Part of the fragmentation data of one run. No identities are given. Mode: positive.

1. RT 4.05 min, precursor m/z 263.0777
204.030 / 100
245.069 / 40
263.080 / 21
148.041 / 12
205.035 / 12
217.074 / 10
203.023 / 9
177.079 / 8
246.072 / 7
176.037 / 6
149.048 / 5
221.033 / 5
222.041 / 4
169.073 / 3
203.058 / 3
149.025 / 3
189.081 / 3
150.068 / 3
147.034 / 3
130.063 / 2
137.050 / 2
218.079 / 2
166.051 / 2

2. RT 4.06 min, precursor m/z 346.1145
328.107 / 100
217.038 / 80
346.118 / 62
287.067 / 45
329.109 / 23
235.050 / 21
286.058 / 16
258.065 / 15
218.041 / 14
288.073 / 9
231.053 / 8
259.070 / 5
216.027 / 5
245.069 / 5
300.112 / 5
180.098 / 4
330.118 / 4
305.078 / 3
234.038 / 3
162.058 / 3
272.118 / 3
276.066 / 3
230.066 / 3
232.059 / 3
260.120 / 3
244.139 / 2

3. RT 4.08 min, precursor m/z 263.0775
204.030 / 100
245.069 / 53
263.080 / 23
205.034 / 15
148.040 / 15
176.035 / 9
177.079 / 9
246.073 / 9
217.074 / 9
203.021 / 8
149.048 / 7
189.080 / 6
222.042 / 5
157.072 / 5
203.058 / 4
223.049 / 4
147.033 / 3
169.075 / 3
188.012 / 3
221.029 / 3
166.052 / 2
121.029 / 2
206.023 / 2
142.064 / 2
149.027 / 2
177.015 / 2

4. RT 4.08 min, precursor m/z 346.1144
328.106 / 100
217.039 / 72
346.117 / 62
287.067 / 58
286.061 / 30
258.065 / 20
218.045 / 13
329.115 / 11
216.029 / 11
235.051 / 8
231.060 / 6
305.082 / 6
124.073 / 5
288.072 / 5
84.078 / 5
234.041 / 5
216.003 / 5
149.011 / 5
245.061 / 5
106.062 / 4
131.000 / 4
276.077 / 4
213.061 / 4
259.067 / 4
209.162 / 4
300.122 / 4

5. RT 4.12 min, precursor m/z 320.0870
307.081 / 100
320.091 / 96
148.073 / 50
292.094 / 43
166.084 / 30
194.078 / 25
279.085 / 19
277.074 / 19
134.057 / 19
262.085 / 18
318.072 / 16
290.078 / 15
278.077 / 15
106.062 / 12
234.091 / 9
176.070 / 9
135.063 / 7
308.086 / 7
107.070 / 7
291.085 / 7
217.035 / 6
149.081 / 6
293.108 / 6
120.079 / 6
167.087 / 6
264.101 / 5
136.074 / 4
130.061 / 4

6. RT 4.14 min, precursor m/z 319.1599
148.074 / 100
166.084 / 55
292.094 / 48
194.079 / 35
134.059 / 32
106.063 / 29
307.079 / 29
149.078 / 20
290.079 / 18
262.084 / 16
176.067 / 13
107.070 / 11
277.069 / 10
135.064 / 9
195.083 / 8
234.089 / 8
278.075 / 8
264.096 / 8
132.079 / 7
263.089 / 7
249.075 / 7
120.079 / 6
261.073 / 6
293.093 / 6
232.073 / 5
308.085 / 5
136.072 / 5
247.064 / 5

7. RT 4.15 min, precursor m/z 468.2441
344.171 / 100
285.157 / 34
110.069 / 33
156.074 / 27
345.175 / 24
343.164 / 16
271.139 / 11
225.134 / 10
180.100 / 5
286.157 / 5
121.087 / 4
283.139 / 4
465.225 / 4
212.125 / 3
157.076 / 3
211.126 / 3
226.134 / 3
382.693 / 3
356.239 / 3

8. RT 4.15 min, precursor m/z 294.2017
100.110 / 100
137.058 / 98
83.083 / 16
138.061 / 11
140.917 / 8
122.036 / 6
237.115 / 5
179.070 / 5
102.970 / 5
283.066 / 5

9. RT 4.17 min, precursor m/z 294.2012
100.110 / 100
137.057 / 80
138.061 / 12
101.114 / 8
122.031 / 8
84.959 / 7
123.039 / 5
83.083 / 4
158.924 / 4
109.064 / 4
81.069 / 4
234.081 / 3
140.913 / 3

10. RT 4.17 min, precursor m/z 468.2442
344.170 / 100
345.177 / 23
343.163 / 22
110.069 / 21
156.071 / 15
285.154 / 13
271.144 / 9
180.097 / 5
468.242 / 5
270.129 / 4
346.176 / 4
451.297 / 4
423.301 / 3
95.060 / 3
316.102 / 3
149.008 / 3
121.083 / 3
329.154 / 3
344.868 / 3

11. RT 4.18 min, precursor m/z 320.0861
320.090 / 100
148.076 / 24
166.082 / 12
292.096 / 11
194.078 / 9
307.083 / 8
256.129 / 7
301.153 / 6
293.108 / 5
188.103 / 5
190.088 / 5

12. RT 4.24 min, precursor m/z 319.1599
148.073 / 100
166.084 / 47
194.079 / 39
134.058 / 28
106.063 / 22
176.067 / 19
132.079 / 12
149.078 / 12
135.062 / 7
120.079 / 7
107.070 / 7
124.075 / 7
93.070 / 7
167.086 / 5
136.072 / 4
177.076 / 4
81.071 / 2
91.052 / 2
121.084 / 2
195.081 / 2
259.142 / 2
217.036 / 2

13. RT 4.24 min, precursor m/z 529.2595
239.100 / 100
386.167 / 11
240.102 / 11
224.077 / 8
180.098 / 4
511.250 / 3
372.156 / 3
388.191 / 3
387.176 / 3
374.176 / 2
327.161 / 2

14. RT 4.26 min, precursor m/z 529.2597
239.100 / 100
224.077 / 15
386.169 / 15
240.104 / 11
180.095 / 5
387.170 / 4
206.066 / 4
388.187 / 4
327.157 / 3
374.173 / 3
138.090 / 2

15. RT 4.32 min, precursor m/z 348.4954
336.121 / 100
308.126 / 44
322.104 / 44
337.129 / 30
294.111 / 29
320.126 / 22
320.091 / 16
292.091 / 13
321.100 / 12
293.099 / 10
307.077 / 9
304.094 / 7
307.119 / 6
291.083 / 5
164.066 / 5
291.122 / 5
83.050 / 4

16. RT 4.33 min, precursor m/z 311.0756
156.074 / 100
108.042 / 69
92.048 / 40
156.008 / 25
154.059 / 12
141.050 / 12
173.054 / 10
230.076 / 7
127.048 / 6
311.079 / 6
80.048 / 5
218.020 / 5
157.076 / 5
125.057 / 5
93.055 / 5
109.047 / 4
124.049 / 4
155.067 / 4
139.036 / 3
105.067 / 3
142.056 / 3
245.098 / 3
124.015 / 2
89.069 / 2

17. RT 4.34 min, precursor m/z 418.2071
294.135 / 100
295.135 / 18
249.132 / 13
234.113 / 11
137.057 / 9
120.077 / 9
95.058 / 8
235.119 / 7
174.055 / 5
416.305 / 5
276.197 / 5
418.209 / 4
188.920 / 4
279.102 / 4
416.355 / 4

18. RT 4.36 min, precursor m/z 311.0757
156.074 / 100
108.043 / 81
92.048 / 64
156.009 / 24
154.058 / 16
141.052 / 11
127.048 / 10
173.055 / 10
245.099 / 8
218.021 / 7
125.055 / 6
157.077 / 6
93.053 / 6
109.044 / 4
155.066 / 4
65.039 / 4
126.063 / 3
110.031 / 3
139.035 / 3
80.047 / 3
230.079 / 3
311.078 / 3
99.053 / 3
140.043 / 3
124.048 / 2
172.048 / 2
145.060 / 2
142.055 / 2

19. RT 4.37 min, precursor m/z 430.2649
137.058 / 100
154.095 / 76
430.268 / 65
95.059 / 43
112.085 / 21
371.229 / 21
136.085 / 17
138.060 / 9
388.258 / 8
155.096 / 7
372.236 / 6
180.098 / 6
412.256 / 4
148.071 / 3
294.072 / 3
149.010 / 3
271.145 / 3
413.260 / 3
166.098 / 3
346.933 / 3

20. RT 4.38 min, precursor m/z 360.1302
342.122 / 100
360.132 / 86
243.055 / 63
230.047 / 33
231.053 / 26
343.127 / 20
272.081 / 12
301.084 / 12
244.058 / 10
300.076 / 10
215.023 / 8
273.085 / 6
281.078 / 6
217.038 / 6
274.096 / 4
235.049 / 3
271.074 / 3
318.083 / 3
286.137 / 3
248.056 / 3
245.059 / 2
124.083 / 2
261.067 / 2

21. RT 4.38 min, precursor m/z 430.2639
137.057 / 100
95.058 / 53
430.269 / 47
154.095 / 41
112.086 / 19
388.262 / 14
371.229 / 13
138.060 / 11
231.113 / 10
136.084 / 10
96.059 / 7
373.232 / 5
123.116 / 5
236.174 / 5
122.032 / 4
372.238 / 4
269.935 / 4
153.129 / 4

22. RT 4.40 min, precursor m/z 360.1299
360.133 / 100
342.123 / 93
243.054 / 83
230.045 / 43
231.052 / 21
343.125 / 19
272.082 / 18
318.085 / 12
300.078 / 11
273.086 / 9
244.056 / 9
215.022 / 8
126.088 / 7
124.073 / 7
125.083 / 7
217.035 / 6
216.030 / 5
232.057 / 5
249.064 / 4
229.037 / 4
344.130 / 4
202.055 / 4
302.090 / 4
319.108 / 3
339.099 / 3
188.071 / 3
286.097 / 3
218.042 / 3

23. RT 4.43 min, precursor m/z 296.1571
124.074 / 100
125.081 / 59
285.156 / 34
110.057 / 27
164.069 / 18
180.100 / 16
96.080 / 14
270.130 / 12
271.148 / 12
283.141 / 10
136.074 / 8
212.128 / 8
132.080 / 6
286.161 / 6
126.093 / 5
284.146 / 5
248.923 / 5

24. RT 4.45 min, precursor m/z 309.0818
263.080 / 100
206.081 / 73
156.073 / 22
207.090 / 19
205.073 / 17
217.074 / 11
264.083 / 10
180.075 / 9
235.084 / 8
141.052 / 7
154.059 / 7
193.077 / 7
265.081 / 7
233.067 / 6
281.096 / 6
92.046 / 5
108.042 / 5
232.065 / 5
192.937 / 5
234.074 / 5
216.069 / 5

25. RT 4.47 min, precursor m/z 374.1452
356.138 / 100
374.150 / 77
243.054 / 50
231.054 / 18
357.141 / 17
230.046 / 13
244.058 / 11
272.081 / 7
215.023 / 6
232.057 / 4
358.145 / 4
300.079 / 4
249.066 / 3
253.084 / 3
295.094 / 3
273.091 / 3
261.066 / 3
287.106 / 2

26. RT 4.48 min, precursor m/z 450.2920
430.330 / 100
431.330 / 30
128.069 / 27
161.130 / 6
255.205 / 6
110.071 / 6
404.294 / 5
432.336 / 4
100.075 / 4
450.296 / 3
274.219 / 3
273.223 / 3
81.032 / 3
107.085 / 3
348.093 / 2
156.075 / 2
129.071 / 2
412.323 / 2
139.005 / 2
347.843 / 2
385.284 / 2

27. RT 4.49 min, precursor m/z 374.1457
356.138 / 100
374.150 / 79
243.054 / 61
231.054 / 27
357.142 / 20
230.046 / 17
272.082 / 10
244.058 / 10
215.023 / 7
232.057 / 5
295.093 / 5
300.075 / 4
253.083 / 4
217.039 / 3
358.143 / 3
287.105 / 3
314.129 / 2
249.065 / 2
112.073 / 2
258.065 / 2
271.080 / 2

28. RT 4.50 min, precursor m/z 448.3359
430.329 / 100
128.069 / 25
431.334 / 23
110.070 / 14
404.292 / 10
156.073 / 7
100.073 / 6
161.128 / 6
412.318 / 4
95.057 / 4
119.085 / 4
420.485 / 4
148.072 / 3
278.958 / 3

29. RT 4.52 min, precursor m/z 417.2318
137.058 / 100
123.053 / 61
417.234 / 27
141.063 / 26
138.060 / 10
124.056 / 9
122.032 / 6
95.059 / 5
81.043 / 5
290.098 / 4
180.098 / 4
399.227 / 4
142.068 / 3
116.068 / 3
235.122 / 3
140.064 / 3
132.078 / 2
265.030 / 2
276.870 / 2

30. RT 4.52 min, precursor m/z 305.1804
180.100 / 100
120.080 / 18
181.102 / 13
121.088 / 7
107.069 / 6
122.088 / 5
162.087 / 4
182.107 / 3
84.958 / 3
65.038 / 2
163.089 / 2

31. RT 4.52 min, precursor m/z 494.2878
414.335 / 100
396.324 / 49
415.337 / 26
397.328 / 18
416.336 / 3

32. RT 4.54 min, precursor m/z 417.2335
137.058 / 100
123.053 / 58
417.236 / 25
141.064 / 20
81.043 / 15
138.063 / 9
294.133 / 7
180.100 / 5
124.056 / 4
94.041 / 4
142.068 / 4
95.056 / 4
399.226 / 4
188.919 / 4
235.028 / 3
123.114 / 3
295.193 / 3
140.962 / 3
175.027 / 3

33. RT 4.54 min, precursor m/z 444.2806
137.057 / 100
444.284 / 67
168.112 / 44
95.058 / 43
112.085 / 39
371.234 / 28
430.327 / 22
388.261 / 20
150.102 / 12
389.257 / 9
96.062 / 9
372.228 / 9
169.119 / 7
107.082 / 7
427.269 / 7
321.129 / 6
138.062 / 6
359.232 / 6
231.154 / 5

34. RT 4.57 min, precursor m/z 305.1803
180.100 / 100
121.086 / 20
120.079 / 17
162.090 / 11
181.103 / 8
152.948 / 3
149.008 / 2
106.061 / 2
158.928 / 2
178.910 / 2

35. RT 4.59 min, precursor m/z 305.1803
180.099 / 100
121.086 / 24
120.078 / 17
181.104 / 13
162.089 / 7
138.087 / 6
84.959 / 5
122.089 / 3
134.094 / 3
124.073 / 2

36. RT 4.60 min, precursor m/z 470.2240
345.141 / 100
346.149 / 17
320.091 / 11
343.160 / 8
301.155 / 6
134.113 / 6
266.116 / 6
336.118 / 5

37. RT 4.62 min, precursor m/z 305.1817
180.099 / 100
181.099 / 12
124.074 / 11
120.079 / 10
121.087 / 6
122.090 / 5

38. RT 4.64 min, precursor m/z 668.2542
336.119 / 100
337.122 / 24
622.033 / 17
321.100 / 7
352.149 / 6
338.121 / 5
558.018 / 4
453.123 / 4
303.168 / 4
540.240 / 3
180.103 / 3
484.206 / 3

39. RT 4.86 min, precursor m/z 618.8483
540.007 / 100
558.018 / 28
477.989 / 25
455.991 / 17
413.974 / 16
393.968 / 16
331.952 / 14
415.970 / 14
475.993 / 13
89.058 / 11
177.109 / 9
102.065 / 8
133.084 / 8
541.007 / 7
288.926 / 7
124.078 / 7
144.074 / 7
146.093 / 6
478.996 / 5
414.972 / 5
73.027 / 5
290.926 / 4
351.956 / 4
292.921 / 4
353.957 / 4
166.090 / 3
352.940 / 3
87.042 / 3

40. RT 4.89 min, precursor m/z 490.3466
430.329 / 100
273.220 / 65
431.332 / 40
412.318 / 39
161.130 / 34
490.349 / 32
383.293 / 31
255.211 / 21
274.221 / 19
384.292 / 15
472.336 / 13
413.318 / 12
147.114 / 7
121.061 / 6
256.209 / 6
215.177 / 6
473.349 / 6
161.093 / 6
119.083 / 6
179.108 / 5
165.095 / 5
133.098 / 5
162.133 / 5
105.068 / 5
107.085 / 4
275.225 / 3
93.069 / 3
83.050 / 3

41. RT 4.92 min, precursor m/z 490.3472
430.330 / 100
273.219 / 61
431.331 / 36
412.320 / 33
383.291 / 33
490.351 / 27
255.208 / 24
161.130 / 23
472.339 / 14
274.222 / 14
121.063 / 11
384.296 / 11
413.324 / 10
165.089 / 8
161.092 / 7
178.119 / 6
473.342 / 6
401.304 / 6
147.115 / 5
145.099 / 5
162.132 / 5
432.341 / 4
159.116 / 4
135.113 / 4
256.212 / 4
173.130 / 4
70.064 / 4
164.105 / 3

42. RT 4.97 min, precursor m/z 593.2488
511.203 / 100
493.191 / 84
413.233 / 56
431.247 / 43
494.195 / 36
529.213 / 35
395.229 / 28
513.203 / 28
512.210 / 20
343.162 / 17
509.188 / 11
414.234 / 10
432.252 / 9
530.216 / 9
81.068 / 8
201.167 / 6
491.179 / 6
466.229 / 6
347.048 / 6
577.282 / 6
440.947 / 6
495.187 / 5
396.231 / 5
393.205 / 5
449.252 / 5
468.256 / 5
363.197 / 5
591.309 / 5

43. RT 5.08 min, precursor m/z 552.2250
413.233 / 100
493.192 / 63
452.361 / 62
395.225 / 48
511.206 / 33
453.367 / 21
431.253 / 17
414.239 / 16
432.251 / 15
396.229 / 13
512.196 / 13
454.373 / 12
494.199 / 12
451.372 / 10
495.187 / 10
529.211 / 8
357.276 / 8
107.084 / 8
429.229 / 8
429.399 / 6
527.200 / 5
476.184 / 5
528.218 / 5
397.230 / 5
251.122 / 5
131.000 / 4
124.072 / 4
313.147 / 4

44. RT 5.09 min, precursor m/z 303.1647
243.147 / 100
215.114 / 20
166.083 / 17
228.119 / 15
213.099 / 14
303.169 / 13
124.073 / 13
214.110 / 12
148.072 / 11
215.152 / 11
244.147 / 11
229.130 / 10
227.117 / 10
120.077 / 9
230.141 / 8
174.089 / 8
180.103 / 7
200.127 / 7
231.140 / 6
201.098 / 6
226.122 / 6
187.121 / 6
199.085 / 5
199.135 / 5
200.097 / 5
202.117 / 5
288.143 / 5
202.143 / 5

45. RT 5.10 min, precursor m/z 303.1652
243.147 / 100
215.115 / 47
228.123 / 19
229.131 / 18
148.073 / 17
213.102 / 16
214.106 / 16
230.137 / 15
244.151 / 14
303.169 / 13
215.155 / 13
227.119 / 12
124.074 / 11
226.119 / 10
200.092 / 10
166.084 / 10
121.084 / 10
120.078 / 9
199.084 / 9
200.132 / 8
180.100 / 8
187.119 / 8
198.123 / 6
106.063 / 5
199.129 / 5
216.120 / 5
185.115 / 5
122.094 / 5

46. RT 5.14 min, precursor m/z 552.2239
527.201 / 100
447.246 / 70
509.191 / 65
411.217 / 46
448.248 / 44
545.209 / 40
528.202 / 22
429.232 / 21
395.225 / 16
510.188 / 14
511.195 / 11
531.194 / 11
430.236 / 10
493.187 / 10
412.225 / 9
413.231 / 9
393.206 / 8
546.216 / 8
431.255 / 8
453.373 / 7
529.192 / 7
530.199 / 7
135.117 / 6
326.136 / 5
414.235 / 5

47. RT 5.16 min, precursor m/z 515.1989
395.254 / 100
142.937 / 50
396.260 / 18
435.245 / 16
397.262 / 5
451.234 / 4
515.196 / 3
322.145 / 3
417.230 / 3

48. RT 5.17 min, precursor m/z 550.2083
447.240 / 100
527.199 / 88
509.188 / 36
429.231 / 28
545.206 / 27
411.220 / 27
528.198 / 22
529.201 / 20
448.244 / 20
546.216 / 11
449.246 / 9
511.195 / 8
510.191 / 8
395.230 / 8
430.234 / 8
547.319 / 4
530.211 / 4
412.212 / 4
547.203 / 4
491.176 / 4
99.984 / 4
493.209 / 3
81.067 / 3
448.293 / 3
415.250 / 3

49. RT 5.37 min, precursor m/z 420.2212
295.142 / 100
166.084 / 40
130.064 / 23
296.144 / 17
180.101 / 10
181.105 / 6
131.065 / 5
277.126 / 5
262.295 / 4
179.089 / 4
318.992 / 4
249.133 / 4
247.150 / 3

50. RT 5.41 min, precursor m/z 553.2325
511.202 / 100
529.213 / 84
493.193 / 64
512.206 / 24
530.219 / 19
413.233 / 18
494.194 / 18
513.206 / 13
395.221 / 9
495.198 / 8
531.219 / 6
431.244 / 4
533.210 / 4
357.275 / 4
432.245 / 3
414.236 / 3
534.315 / 3
415.239 / 3
516.313 / 3
534.220 / 2

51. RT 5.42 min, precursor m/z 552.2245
413.234 / 100
493.191 / 90
511.202 / 73
395.226 / 72
431.246 / 51
529.212 / 41
494.192 / 32
512.206 / 29
414.240 / 26
396.227 / 17
530.221 / 13
495.193 / 11
175.147 / 11
513.201 / 10
432.248 / 10
449.254 / 9
201.160 / 9
161.129 / 9
349.058 / 6
147.116 / 6
331.057 / 5
415.239 / 4
95.084 / 4
133.097 / 4
154.929 / 4
236.972 / 4
162.133 / 4
417.227 / 3

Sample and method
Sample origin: Homo sapiens
Instrument: maXis
Preparation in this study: Stool extracted overnight at 4 C in 70% methanol with sulfamethoxazole standard, diluted 1:4; Kinetex C18 UPLC, Bruker maxis qTOF, positive mode, data-dependent MS2.
Sample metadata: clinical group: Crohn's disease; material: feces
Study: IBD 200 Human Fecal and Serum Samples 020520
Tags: human, fecal, IBD
MassIVE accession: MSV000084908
